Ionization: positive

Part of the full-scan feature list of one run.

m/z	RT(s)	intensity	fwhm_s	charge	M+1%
158.009	1094	1.0e1	7	-	-
135.952	1094	1.0e1	39	-	-
201.019	1094	9.1e0	8	-	-
716.592	1094	6.1e0	6	-	-
385.865	1095	1.6e1	11	-	-
553.680	1095	8.1e0	9	-	-
103.970	1095	7.1e0	6	-	-
520.715	1096	1.2e1	10	-	-
605.651	1096	1.2e1	11	-	-
110.984	1097	8.1e0	9	-	-
160.976	1097	7.2e0	5	-	-
261.886	1098	1.5e1	7	-	-
133.984	1098	1.4e1	8	-	-
183.974	1101	1.0e1	6	-	-
437.787	1102	1.5e1	7	-	-
108.969	1102	1.2e1	16	-	-
246.877	1102	1.2e1	7	-	-
276.876	1102	1.1e1	5	-	-
149.961	1102	1.0e1	10	-	-
255.873	1103	1.7e1	7	-	-
155.981	1103	9.1e0	6	-	-
975.468	1103	4.1e0	6	-	-
377.860	1104	1.1e1	13	-	-
291.843	1105	1.7e1	6	-	-
342.834	1106	1.0e1	8	-	-
140.959	1107	1.6e1	7	-	-
386.863	1107	1.6e1	27	-	-
163.950	1107	1.5e1	11	-	-
201.025	1107	6.1e0	9	-	-
100.964	1108	1.1e1	9	-	-
101.017	1108	6.5e0	6	-	-
694.620	1108	5.1e0	9	-	-
258.903	1109	1.4e1	12	-	-
410.811	1109	1.1e1	8	-	-
376.868	1109	8.0e0	10	-	-
281.071	1111	1.5e1	12	-	-
544.703	1111	8.1e0	8	-	-
100.517	1112	1.6e1	8	-	-
549.689	1113	9.9e0	17	-	-
161.979	1114	9.5e0	9	-	-
195.930	1114	8.1e0	8	-	-
126.975	1115	1.4e1	7	-	-
377.865	1115	9.1e0	11	-	-
101.944	1115	7.0e0	7	-	-
547.680	1116	6.1e0	9	-	-
402.774	1116	6.1e0	7	-	-
248.884	1117	6.1e0	7	-	-
144.972	1118	1.4e1	10	-	-
156.975	1118	8.1e0	9	-	-
179.003	1118	8.1e0	16	-	-
285.859	1119	1.6e1	12	-	-
138.984	1119	1.5e1	7	-	-
125.972	1119	1.2e1	6	-	-
112.965	1119	1.1e1	18	-	-
552.693	1119	9.1e0	10	-	-
187.965	1119	8.2e0	5	-	-
487.773	1119	8.1e0	10	-	-
183.976	1119	7.2e0	6	-	-
380.860	1121	9.1e0	11	-	-
495.762	1121	7.1e0	11	-	-
306.909	1122	1.6e1	6	-	-
409.793	1122	1.2e1	19	-	-
288.841	1123	8.1e0	13	-	-
409.770	1123	6.6e0	7	-	-
139.971	1124	1.3e1	9	-	-
103.970	1124	1.3e1	23	-	-
100.965	1124	1.2e1	7	-	-
447.790	1124	8.1e0	7	-	-
149.958	1124	8.1e0	7	-	-
337.850	1124	5.1e0	8	-	-
359.855	1124	4.1e0	8	-	-
452.785	1125	7.1e0	6	-	-
128.040	1125	6.1e0	7	-	-
254.871	1126	5.1e0	10	-	-
110.982	1127	1.3e1	12	-	-
300.877	1128	1.4e1	13	-	-
108.972	1128	6.3e0	6	-	-
159.975	1129	1.1e1	9	-	-
384.866	1129	1.0e1	7	-	-
124.963	1129	9.1e0	16	-	-
117.988	1129	8.5e0	14	-	-
262.884	1129	8.1e0	8	-	-
525.742	1129	4.6e0	8	-	-
382.864	1130	1.5e1	8	-	-
124.967	1130	8.1e0	7	-	-
254.871	1130	5.1e0	10	-	-
161.976	1131	1.2e1	17	-	-
290.903	1131	4.1e0	15	-	-
223.080	1132	1.4e1	11	-	-
291.902	1132	8.1e0	9	-	-
133.938	1132	5.1e0	12	-	-
248.879	1132	4.1e0	8	-	-
125.978	1134	1.6e1	11	-	-
142.968	1134	1.0e1	7	-	-
118.947	1134	7.1e0	6	-	-
109.976	1134	5.1e0	6	-	-
526.752	1134	4.1e0	13	-	-
163.956	1135	1.4e1	6	-	-
195.929	1135	9.1e0	13	-	-
519.696	1135	4.1e0	6	-	-
113.973	1136	1.5e1	19	-	-
298.099	1136	1.1e1	7	-	-
281.074	1137	1.5e1	12	-	-
289.848	1137	1.3e1	7	-	-
116.959	1138	1.1e1	8	-	-
155.978	1138	5.1e0	4	-	-
140.965	1139	1.6e1	10	-	-
347.831	1139	7.1e0	6	-	-
343.834	1140	8.5e0	11	-	-
407.774	1140	7.8e0	5	-	-
223.078	1141	1.5e1	12	-	-
161.981	1141	1.4e1	18	-	-
221.094	1141	1.0e1	11	-	-
244.896	1141	9.1e0	7	-	-
146.964	1143	1.5e1	13	-	-
113.969	1144	1.3e1	16	-	-
298.107	1144	1.2e1	6	-	-
342.841	1144	5.1e0	10	-	-
102.972	1144	5.1e0	8	-	-
382.863	1145	1.0e1	5	-	-
140.958	1146	1.4e1	6	-	-
260.901	1146	7.1e0	12	-	-
113.947	1147	1.2e1	30	-	-
153.971	1147	4.1e0	10	-	-
391.813	1147	3.0e0	5	-	-
119.984	1148	5.2e0	14	-	-
118.952	1149	6.1e0	14	-	-
440.766	1150	5.1e0	7	-	-
128.040	1151	7.1e0	9	-	-
551.674	1152	4.1e0	8	-	-
116.960	1153	1.2e1	15	-	-
100.962	1153	7.1e0	7	-	-
144.973	1154	1.2e1	8	-	-
101.943	1154	8.0e0	6	-	-
257.861	1154	7.1e0	6	-	-
300.881	1155	1.1e1	11	-	-
382.867	1155	8.1e0	5	-	-
126.973	1156	6.1e0	6	-	-
100.969	1157	1.4e1	13	-	-
407.781	1157	1.3e1	13	-	-
267.919	1157	7.1e0	13	-	-
381.874	1157	5.1e0	17	-	-
685.599	1157	3.0e0	7	-	-
140.962	1158	1.7e1	12	-	-
153.132	1158	6.6e0	9	-	-
575.679	1158	4.1e0	7	-	-
112.966	1160	6.1e0	5	-	-
110.981	1161	8.1e0	8	-	-
128.037	1161	7.1e0	7	-	-
252.867	1161	5.1e0	9	-	-
432.774	1163	6.1e0	7	-	-
163.950	1164	1.5e1	18	-	-
